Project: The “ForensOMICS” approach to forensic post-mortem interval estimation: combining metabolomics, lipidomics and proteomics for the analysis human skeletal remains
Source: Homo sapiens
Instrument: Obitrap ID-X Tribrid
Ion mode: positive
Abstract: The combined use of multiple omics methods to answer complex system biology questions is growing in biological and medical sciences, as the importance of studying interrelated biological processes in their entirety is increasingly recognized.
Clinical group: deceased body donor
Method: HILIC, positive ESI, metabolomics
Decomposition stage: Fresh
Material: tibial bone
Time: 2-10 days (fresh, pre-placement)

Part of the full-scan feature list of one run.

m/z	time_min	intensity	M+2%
163.1089	8.65	9.9e4	-
161.5318	8.65	5.4e4	-
162.6953	8.65	5.3e4	-
103.0386	8.65	4.9e4	-
534.0510	8.65	4.9e4	-
208.0631	8.65	4.7e4	-
184.0938	8.65	4.6e4	-
578.0768	8.65	4.6e4	-
245.1600	8.68	5.9e4	-
385.1714	8.69	1.4e5	-
117.1018	8.69	6.4e4	-
157.0967	8.69	4.6e4	-
100.0753	8.70	5.3e4	-
860.6641	8.70	5.2e4	-
320.1708	8.71	4.2e4	-
115.0862	8.72	1.7e5	-
113.1069	8.72	1.2e5	-
328.1966	8.72	4.6e4	-
159.1123	8.72	4.1e4	-
383.2285	8.72	5.6e4	-
169.1694	8.75	9.6e4	-
709.4434	8.75	7.2e4	-
356.2284	8.75	7.0e4	-
538.2607	8.75	6.1e4	-
822.0701	8.75	4.9e4	-
836.5865	8.75	4.7e4	-
138.0545	8.76	1.5e5	-
339.2020	8.76	1.1e5	-
777.5421	8.76	9.6e4	-
173.4613	8.76	7.9e4	-
425.2502	8.76	6.5e4	-
261.0449	8.76	6.0e4	-
513.8877	8.76	4.9e4	-
528.4049	8.76	4.9e4	-
483.3755	8.76	4.8e4	-
553.7239	8.76	4.3e4	-
549.0607	8.76	4.1e4	-
186.0867	8.77	1.2e5	-
257.1601	8.79	9.7e4	-
400.1821	8.79	7.3e4	-
422.1641	8.79	5.5e4	-
175.1184	8.80	6.2e4	-
150.0578	8.81	1.7e5	-
231.1808	8.81	1.3e5	-
242.1491	8.81	1.0e5	-
133.0313	8.81	9.9e4	-
447.2319	8.81	7.5e4	-
313.1973	8.81	5.5e4	-
260.1597	8.81	5.5e4	-
194.0216	8.81	4.7e4	-
577.8667	8.81	4.2e4	-
117.1382	8.83	2.0e5	-
144.1015	8.83	5.1e4	-
220.9338	8.84	5.7e4	-
126.0545	8.85	2.0e5	-
228.1448	8.86	4.8e4	-
272.1596	8.87	1.7e5	-
223.1070	8.87	6.6e4	-
279.1419	8.88	8.8e4	-
117.1382	8.90	2.4e5	-
216.9220	8.90	1.5e5	-
288.9211	8.90	1.1e5	-
349.8912	8.90	1.1e5	-
306.8933	8.90	8.1e4	-
488.8712	8.90	7.6e4	-
424.8963	8.90	6.3e4	-
442.8686	8.90	4.8e4	-
607.4274	8.90	4.8e4	-
218.9191	8.90	4.5e4	-
116.1066	8.90	4.1e4	-
417.8787	8.91	1.2e5	-
420.8843	8.91	1.1e5	-
608.8751	8.91	1.1e5	-
621.8399	8.91	1.1e5	-
692.8324	8.91	9.1e4	-
352.8968	8.91	8.6e4	-
556.8580	8.91	8.3e4	-
624.8452	8.91	8.1e4	-
760.8198	8.91	7.4e4	-
828.8066	8.91	6.8e4	-
689.8272	8.91	5.4e4	-
540.8879	8.91	4.4e4	-
964.7815	8.91	4.2e4	-
485.8657	8.91	4.0e4	-
757.8139	8.91	7.3e4	-
896.7944	8.91	4.8e4	-
901.8077	8.91	4.8e4	-
825.8008	8.91	4.7e4	-
969.7963	8.92	4.9e4	-
173.4604	8.93	1.5e5	-
131.0811	8.93	8.8e4	-
370.2195	8.93	7.6e4	-
267.1423	8.93	5.1e4	-
393.2242	8.93	4.9e4	-
281.1578	8.93	4.1e4	-
309.1525	8.94	3.3e5	-
167.0786	8.94	2.1e5	-
941.3185	8.94	2.0e5	-
477.2422	8.94	1.9e5	-
287.1818	8.94	1.8e5	-
217.1041	8.94	1.8e5	-
975.3123	8.94	1.6e5	-
205.0690	8.94	1.5e5	-
437.2349	8.94	1.5e5	-
481.2610	8.94	1.3e5	-
305.1563	8.94	1.3e5	-
393.2093	8.94	1.3e5	-
376.1953	8.94	1.2e5	-
349.1827	8.94	1.2e5	-
261.1301	8.94	1.1e5	-
435.2319	8.94	1.0e5	-
525.2869	8.94	9.7e4	-
569.3129	8.94	7.8e4	-
160.0963	8.94	7.1e4	-
441.2967	8.94	7.1e4	-
976.8154	8.94	6.9e4	-
485.2823	8.94	6.8e4	-
449.2114	8.94	6.0e4	-
358.2191	8.94	5.8e4	-
441.2561	8.94	5.6e4	-
238.1156	8.94	5.3e4	-
359.2396	8.94	5.2e4	-
226.1657	8.94	5.2e4	-
661.9579	8.94	5.1e4	-
465.2449	8.94	5.1e4	-
420.1849	8.94	4.7e4	-
613.3388	8.94	4.3e4	-
184.0938	8.94	4.3e4	-
499.2610	8.94	4.2e4	-
873.3312	8.95	1.7e5	-
489.2423	8.95	1.2e5	-
140.0677	8.95	1.1e5	-
840.8401	8.95	7.9e4	-
636.8790	8.95	7.7e4	-
173.0779	8.95	7.4e4	-
560.2428	8.95	6.4e4	-
447.2320	8.95	6.2e4	-
323.1681	8.95	5.7e4	-
649.2900	8.95	4.3e4	-
508.2112	8.95	4.2e4	-
907.3247	8.96	1.9e5	-
489.2059	8.96	1.3e5	-
357.1529	8.96	1.2e5	-
518.2688	8.96	8.6e4	-
324.1633	8.96	7.8e4	-
280.1260	8.96	4.9e4	-
212.1000	8.96	4.4e4	-
463.1906	8.96	4.2e4	-
380.1902	8.97	7.6e4	-
265.1264	8.97	4.8e4	-
364.1949	8.97	4.7e4	-
688.3009	8.97	4.5e4	-
736.8554	8.98	2.6e5	-
635.8778	8.98	2.1e5	-
805.3440	8.98	1.8e5	-
975.8135	8.98	1.7e5	-
839.3373	8.98	1.7e5	-
771.3506	8.98	1.3e5	-
941.8194	8.98	1.1e5	-
330.2492	8.98	9.6e4	-
772.8537	8.98	8.4e4	-
161.1028	8.98	7.7e4	-
737.3572	8.98	6.5e4	-
668.8683	8.98	5.9e4	-
703.3631	8.98	4.4e4	-
350.1793	8.99	2.5e5	-
253.1264	8.99	1.6e5	-
272.1709	8.99	4.9e4	-
273.0949	8.99	4.9e4	-
328.1965	8.99	4.0e4	-
313.1974	9.01	6.9e4	-
173.4623	9.02	1.0e5	-
553.8528	9.02	9.4e4	-
569.9731	9.03	4.7e4	-
162.0497	9.04	1.5e5	-
298.0241	9.04	9.4e4	-
501.9863	9.04	6.8e4	-
692.8326	9.04	6.6e4	-
773.9350	9.04	4.2e4	-
440.2495	9.05	4.7e4	-
272.1597	9.05	4.7e4	-
314.1337	9.06	7.3e4	-
269.1713	9.06	5.7e4	-
424.8962	9.06	4.7e4	-
463.1905	9.07	9.7e4	-
299.2182	9.07	7.3e4	-
158.0920	9.07	7.0e4	-
279.1420	9.07	4.6e4	-
323.1681	9.08	1.3e5	-
333.1524	9.08	6.6e4	-
352.9773	9.08	5.2e4	-
257.1600	9.08	4.3e4	-
119.0892	9.08	4.1e4	-
441.2084	9.08	4.0e4	-
116.0701	9.10	2.1e5	-
748.0333	9.11	1.3e5	-
451.2268	9.11	1.2e5	-
429.2448	9.11	7.3e4	-
414.2339	9.11	6.0e4	-
301.1862	9.11	5.8e4	-
